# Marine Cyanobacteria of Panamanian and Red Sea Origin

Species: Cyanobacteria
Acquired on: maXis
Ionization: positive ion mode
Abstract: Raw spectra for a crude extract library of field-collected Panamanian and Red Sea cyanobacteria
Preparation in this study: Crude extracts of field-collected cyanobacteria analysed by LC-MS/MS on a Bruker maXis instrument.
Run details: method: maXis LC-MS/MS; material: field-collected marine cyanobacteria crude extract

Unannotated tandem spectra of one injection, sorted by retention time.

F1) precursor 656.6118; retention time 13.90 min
144.0994: 11.0
168.0673: 6.1
446.3861: 6.0
653.5223: 4.1
654.4435: 4.1
656.6185: 100.0

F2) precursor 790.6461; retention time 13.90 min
174.0616: 7.8
205.0879: 12.9
223.0913: 13.2
236.1482: 8.0
236.1840: 9.9
251.0893: 13.6
258.1491: 8.2
279.0849: 26.9
297.0980: 9.2
348.1461: 19.0
496.3656: 8.9
497.3611: 12.3
509.2737: 9.5
511.2872: 18.9
530.4410: 34.2
531.4482: 13.0
533.2682: 10.2
534.3315: 11.5
537.3013: 9.6
539.3088: 8.9
617.3956: 8.6
617.5102: 9.8
678.4341: 9.6
729.5403: 11.3
786.6277: 9.9
787.6310: 15.2
788.6440: 20.6
790.6577: 100.0

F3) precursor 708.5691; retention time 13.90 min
144.1078: 6.7
162.1122: 6.1
197.0361: 5.9
236.1499: 20.1
237.1515: 8.2
352.2777: 4.6
367.3109: 7.8
385.3114: 5.9
397.3540: 5.8
446.3505: 5.0
447.3636: 5.3
455.3474: 6.2
472.3592: 17.0
473.3653: 9.7
474.3765: 6.8
479.2776: 5.9
480.2603: 14.6
499.3834: 7.5
518.3209: 4.6
591.3906: 10.0
592.3893: 16.1
593.3873: 21.4
594.3976: 6.2
704.5149: 72.8
704.8190: 5.8
705.5129: 100.0
706.5178: 37.9
708.5772: 84.3

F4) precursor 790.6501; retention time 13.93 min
167.0851: 7.0
236.1489: 7.5
251.0885: 5.6
252.1358: 7.5
258.1411: 8.1
297.0934: 10.8
335.1842: 6.8
348.1426: 5.8
418.2780: 5.6
478.3448: 5.8
483.2982: 6.6
496.3608: 17.7
497.3622: 7.0
500.3840: 7.0
512.4189: 6.1
530.4351: 39.5
531.4444: 8.1
537.2982: 10.8
538.2886: 9.2
578.4962: 5.9
617.5273: 9.8
618.2336: 7.1
729.5253: 10.0
730.5188: 8.1
787.6249: 11.6
788.5856: 17.5
788.6349: 9.8
790.6523: 100.0

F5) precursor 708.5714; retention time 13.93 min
144.0984: 5.3
162.1103: 7.1
236.1446: 9.4
237.1469: 5.8
323.1812: 5.6
366.2971: 7.7
381.3110: 5.7
411.3514: 4.3
425.3720: 4.0
454.3430: 5.2
455.3533: 8.5
463.2925: 4.9
472.3615: 30.5
480.2592: 12.1
481.2580: 5.4
591.3876: 9.3
592.3875: 27.0
593.3936: 15.7
594.3906: 4.2
595.3981: 10.4
702.1269: 4.0
704.5118: 100.0
704.7535: 4.7
705.4163: 4.8
705.5139: 90.4
706.5240: 23.7
706.6204: 7.4
708.5771: 23.9

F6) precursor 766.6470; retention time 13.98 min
132.1038: 7.2
485.3966: 8.6
498.3695: 5.8
763.5095: 7.1
764.6353: 41.9
766.6522: 100.0

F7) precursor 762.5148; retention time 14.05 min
100.0740: 10.2
102.1269: 9.1
144.1020: 5.2
218.1451: 5.2
383.1308: 5.5
439.2097: 10.7
440.2077: 5.2
495.2678: 42.5
496.2733: 21.6
496.3720: 10.0
497.2687: 5.5
498.3794: 19.5
499.3793: 14.1
500.3802: 8.3
501.3971: 6.6
551.3294: 42.7
552.3342: 13.1
552.4183: 5.1
607.3947: 28.3
608.3987: 11.7
663.4569: 100.0
664.4578: 34.5
665.4711: 17.1
666.4589: 6.9
725.3898: 7.8
734.5743: 6.4
760.6092: 57.1
760.7014: 5.1

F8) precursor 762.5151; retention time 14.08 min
100.0772: 14.9
101.0703: 10.5
102.1280: 11.8
184.0690: 8.3
236.1486: 25.4
237.1538: 10.4
439.2049: 20.9
440.1999: 8.9
480.3630: 8.0
482.3712: 10.7
495.2679: 90.1
496.2639: 29.5
497.2918: 9.9
498.3815: 25.5
500.3863: 19.7
501.3976: 8.2
551.3293: 51.9
552.3337: 31.3
553.3409: 14.5
607.3889: 31.2
608.3975: 15.0
663.4567: 100.0
664.4602: 66.6
665.4603: 10.3
725.3765: 49.7
726.3718: 10.0
758.9584: 9.3
760.6114: 82.1

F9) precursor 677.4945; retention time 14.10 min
110.0331: 6.7
151.0615: 78.0
152.0626: 9.4
293.1948: 4.4
307.1081: 3.6
383.1425: 10.1
439.1995: 27.5
440.1942: 5.1
495.2676: 78.2
496.2670: 20.5
497.2736: 4.1
537.3974: 5.5
538.4022: 4.5
551.3275: 39.6
552.3322: 10.2
553.3505: 3.7
607.3938: 23.1
608.3904: 5.8
663.4557: 100.0
664.4584: 32.7
664.5504: 4.1
665.4719: 7.4
674.4445: 4.9
675.4727: 8.0
677.4985: 25.9

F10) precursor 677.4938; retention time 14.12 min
110.0394: 6.8
115.0797: 4.2
151.0609: 100.0
152.0649: 11.2
267.1748: 4.7
325.2072: 4.3
362.9286: 3.8
383.1371: 3.8
439.2042: 34.2
440.2036: 12.9
495.2659: 91.8
496.2664: 32.0
497.2666: 5.4
551.3275: 37.1
552.3298: 18.3
553.3450: 7.3
607.3919: 17.1
608.4031: 5.0
663.3394: 3.5
663.4535: 97.8
664.4549: 44.6
665.4584: 9.0
674.4550: 5.8
675.4590: 3.1
677.4967: 39.7

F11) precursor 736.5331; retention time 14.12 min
118.0493: 8.9
144.0998: 11.5
172.1030: 9.1
184.0766: 22.2
200.1300: 11.8
236.1490: 31.6
237.1480: 11.9
273.8576: 8.6
378.2953: 7.3
380.3185: 8.4
394.3283: 10.4
439.2040: 10.2
474.3788: 41.8
475.3733: 9.0
495.2564: 8.0
496.2623: 7.6
496.3603: 12.5
497.3661: 9.6
498.3568: 7.0
569.3145: 7.4
663.4489: 9.7
682.5382: 10.0
692.9343: 8.4
732.7393: 8.4
733.5568: 9.7
733.6440: 15.7
734.5897: 100.0
736.5375: 43.1

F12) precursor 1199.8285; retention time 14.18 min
537.3939: 100.0
538.3944: 40.6
539.4000: 10.3
541.4153: 3.6
685.4343: 21.0
686.4375: 8.9
687.4441: 3.3
1199.8435: 8.2

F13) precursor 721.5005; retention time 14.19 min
116.0701: 13.9
236.1432: 6.0
380.3128: 18.0
381.3313: 6.9
382.3142: 7.3
460.3716: 6.2
461.3556: 5.4
495.2826: 11.6
498.3752: 4.9
611.6604: 7.4
657.4233: 7.9
685.4338: 100.0
686.4280: 8.5
719.6293: 9.3
721.4993: 14.5
